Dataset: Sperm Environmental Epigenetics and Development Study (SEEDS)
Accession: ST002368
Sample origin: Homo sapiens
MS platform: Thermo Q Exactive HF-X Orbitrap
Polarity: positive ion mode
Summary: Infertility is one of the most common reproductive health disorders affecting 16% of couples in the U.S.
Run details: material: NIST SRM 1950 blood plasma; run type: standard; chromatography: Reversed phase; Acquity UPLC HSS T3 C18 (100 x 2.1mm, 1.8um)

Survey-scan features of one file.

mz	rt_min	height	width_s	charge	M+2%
183.0266	3.82	1.2e5	8	-	-
220.9345	3.82	1.1e5	15	-	-
185.0785	3.84	4.5e5	9	-	-
159.0653	3.84	1.3e5	14	-	-
106.9637	3.87	2.2e5	6	-	-
146.0529	3.87	1.3e5	14	-	-
156.0422	3.89	7.2e5	162	-	-
181.0475	3.89	2.3e5	72	-	-
193.0288	3.89	1.8e5	23	-	-
140.0319	3.89	1.4e5	22	-	-
128.0819	3.89	1.3e5	38	-	-
141.0523	3.92	3.4e6	6	-	-
203.0227	3.92	9.6e5	5	-	-
155.0315	3.92	6.7e5	6	-	-
89.9624	3.92	1.7e5	28	-	-
82.0264	3.94	1.8e5	125	-	-
150.0532	3.94	1.6e5	18	-	-
121.0285	3.97	7.4e5	8	-	-
163.9807	3.97	1.5e5	11	-	-
139.0503	3.97	1.4e5	47	-	-
134.1176	3.99	9.7e6	32	-	-
110.0602	3.99	2.1e6	6	-	-
145.0497	3.99	2.0e6	21	-	-
126.0551	3.99	7.5e5	15	-	-
125.0711	3.99	4.7e5	17	-	-
108.0442	3.99	3.8e5	6	-	-
143.0703	3.99	2.4e5	23	-	-
156.1020	3.99	1.6e5	57	-	-
134.9627	3.99	1.1e5	15	-	-
104.1070	4.02	7.1e6	318	-	-
146.1177	4.02	1.5e6	6	-	-
154.0840	4.02	1.3e6	53	-	-
198.9849	4.02	5.6e5	315	-	-
106.9638	4.02	3.0e5	12	-	-
137.0576	4.02	2.6e5	193	-	-
75.0999	4.02	1.1e5	14	-	-
108.0445	4.07	2.4e5	6	-	-
79.0543	4.07	1.4e5	6	-	-
235.0801	4.07	1.3e5	11	-	-
180.0644	4.12	2.4e5	8	-	-
163.9800	4.12	2.3e5	32	-	-
217.0158	4.12	1.5e5	18	-	-
107.0524	4.12	1.2e5	14	-	-
125.9612	4.12	1.2e5	15	-	-
154.9818	4.12	1.1e5	9	-	-
143.0701	4.15	2.1e5	12	-	-
123.0441	4.17	6.9e5	8	-	-
166.0862	4.17	4.4e5	9	-	-
123.0554	4.17	1.8e5	60	-	-
166.9849	4.20	4.8e6	8	-	-
174.9914	4.20	5.2e5	9	-	-
143.0541	4.20	4.2e5	217	-	-
126.0275	4.20	2.1e5	71	-	-
309.2035	4.20	1.9e5	62	-	-
146.0529	4.20	1.2e5	9	-	-
119.0340	4.20	1.2e5	12	-	-
161.0962	4.22	1.2e5	21	-	-
173.0331	4.22	1.1e5	8	-	-
83.0216	4.25	5.0e6	65	-	-
152.9472	4.25	1.5e5	100	-	-
120.0199	4.25	1.4e5	54	-	-
159.1129	4.25	1.2e5	29	-	-
157.0837	4.27	8.3e6	6	-	-
176.0741	4.27	1.3e6	6	-	-
173.0245	4.27	1.4e5	9	-	-
140.0683	4.30	9.0e6	208	1	-
146.1177	4.30	4.4e6	6	-	-
203.0537	4.30	3.5e6	6	-	-
111.0442	4.30	1.8e6	6	-	-
151.0367	4.30	1.3e6	6	-	-
116.9884	4.30	3.0e5	23	-	-
137.0009	4.30	1.9e5	162	-	-
152.0086	4.30	1.2e5	14	-	-
104.9482	4.30	1.2e5	18	-	-
126.0550	4.33	2.1e6	4	-	-
121.0285	4.33	4.6e5	8	-	-
124.0735	4.33	1.7e5	47	-	-
217.1047	4.35	6.9e6	6	-	-
195.1228	4.35	4.8e5	8	-	-
129.0911	4.35	1.5e5	41	-	-
313.1433	4.35	1.3e5	27	-	-
145.0496	4.38	1.8e6	16	-	-
127.0391	4.38	1.3e6	35	-	-
174.9914	4.38	5.5e5	15	-	-
141.0523	4.40	7.7e6	6	-	-
203.0227	4.40	6.1e6	6	-	-
218.9951	4.40	4.1e6	6	-	-
235.0489	4.40	3.5e6	6	-	-
163.0342	4.40	3.0e6	6	-	-
221.0333	4.40	2.1e6	6	-	-
125.0598	4.40	1.8e5	60	-	-
134.0601	4.42	4.2e6	4	-	-
186.0526	4.42	1.1e6	4	-	-
120.0809	4.42	8.6e5	7	-	-
166.0863	4.42	5.7e5	22	-	-
132.0445	4.45	1.8e6	6	-	-
172.0369	4.45	4.3e5	6	-	-
148.0386	4.45	3.3e5	19	-	-
113.0231	4.45	2.2e5	45	-	-
160.0757	4.47	5.8e6	4	-	-
207.1037	4.47	4.7e6	4	-	-
91.0542	4.47	3.2e6	6	-	-
171.0631	4.47	2.1e6	9	-	-
131.0688	4.47	9.8e5	6	-	-
123.0441	4.47	8.2e5	21	-	-
158.0831	4.47	6.5e5	7	-	-
181.0020	4.47	4.1e5	217	-	-
161.0014	4.47	3.9e5	482	-	-
239.0760	4.47	3.4e5	506	-	-
218.9799	4.47	2.8e5	145	-	-
297.0459	4.47	2.0e5	103	-	-
112.0393	4.47	1.9e5	48	-	-
90.0372	4.47	1.7e5	18	-	-
141.0548	4.47	1.6e5	50	-	-
166.9849	4.50	5.0e6	18	-	-
175.9885	4.50	1.4e6	280	-	-
169.0471	4.50	1.1e6	7	-	-
157.9780	4.50	5.2e5	325	-	-
127.0503	4.50	4.0e5	28	-	-
185.0785	4.50	2.9e5	21	-	-
137.0296	4.50	1.8e5	16	-	-
108.0444	4.50	1.4e5	36	-	-
139.0731	4.54	9.7e6	9	-	-
201.0733	4.54	5.2e5	4	-	-
143.0701	4.54	2.9e5	27	-	-
155.0703	4.54	1.8e5	126	-	-
127.0390	4.57	1.2e6	12	-	-
181.0288	4.57	1.1e6	92	-	-
172.9925	4.57	2.7e5	45	-	-
136.1122	4.57	2.6e5	77	-	-
174.0003	4.57	1.8e5	131	-	-
193.0021	4.57	1.5e5	20	-	-
166.9849	4.59	6.1e6	15	-	-
159.0132	4.59	5.1e6	129	1	-
219.0540	4.59	8.1e5	6	-	-
155.1068	4.59	1.5e5	9	-	-
173.0253	4.59	1.3e5	18	-	-
164.9902	4.59	1.2e5	8	-	-
128.0819	4.59	1.2e5	8	-	-
176.0740	4.62	4.1e6	8	-	-
237.0792	4.62	3.5e6	426	-	-
153.0523	4.62	2.0e6	37	-	-
129.0547	4.62	1.5e6	6	-	-
203.0162	4.62	4.7e5	272	-	-
151.0372	4.62	3.2e5	15	-	-
313.0772	4.62	2.2e5	329	-	-
185.0288	4.62	1.8e5	124	-	-
72.0444	4.62	1.2e5	12	-	-
145.0496	4.64	1.8e6	17	-	-
174.9913	4.64	5.0e5	9	-	-
149.0086	4.64	2.2e5	17	-	-
75.0998	4.64	1.3e5	17	-	-
127.0502	4.67	3.4e5	17	-	-
115.0867	4.67	1.5e5	53	-	-
143.0816	4.67	1.2e5	8	-	-
155.0679	4.70	1.4e6	6	-	-
123.0441	4.70	9.6e5	11	-	-
163.9803	4.70	2.2e5	39	-	-
173.0333	4.70	1.7e5	15	-	-
156.0655	4.70	1.4e5	14	-	-
161.0962	4.70	1.3e5	14	-	-
199.0578	4.70	1.3e5	8	-	-
157.0837	4.72	6.6e6	8	-	-
127.0390	4.72	1.7e6	15	-	-
203.0226	4.72	1.4e6	8	-	-
121.0285	4.72	1.4e6	5	-	-
167.0315	4.72	7.6e5	8	-	-
166.0862	4.72	2.9e5	14	-	-
149.0157	4.72	2.1e5	9	-	-
174.9913	4.75	4.9e5	6	-	-
133.0497	4.75	1.7e5	113	-	-
187.0941	4.77	3.9e6	6	-	-
143.0702	4.77	5.5e5	8	-	-
165.0523	4.77	3.6e5	144	-	-
102.9477	4.77	1.3e5	11	-	-
107.0284	4.77	1.1e5	6	-	-
181.0472	4.80	1.3e6	6	-	-
146.0601	4.80	8.9e5	6	-	-
113.0598	4.80	6.7e5	74	-	-
134.9949	4.80	3.4e5	27	-	-
109.0285	4.80	1.3e5	30	-	-
127.0867	4.80	1.3e5	20	-	-
173.0332	4.85	1.7e5	57	-	-
142.0499	4.85	1.4e5	27	-	-
199.0577	4.87	7.9e5	5	-	-
159.0652	4.87	2.9e5	15	-	-
179.0002	4.87	1.7e5	17	-	-
192.9724	4.87	1.6e5	70	-	-
137.9917	4.87	1.4e5	43	-	-
185.0785	4.87	1.3e5	15	-	-
150.9689	4.90	8.9e6	28	-	-
145.0496	4.90	1.7e6	8	-	-
179.0679	4.90	1.2e6	44	-	-
136.0483	4.90	4.8e5	6	-	-
174.9914	4.90	4.5e5	12	-	-
141.0910	4.90	3.2e5	65	-	-
119.0217	4.90	2.5e5	398	-	-
199.0942	4.90	2.3e5	15	-	-
152.0085	4.90	2.0e5	43	-	-
227.0888	4.90	1.9e5	23	-	-
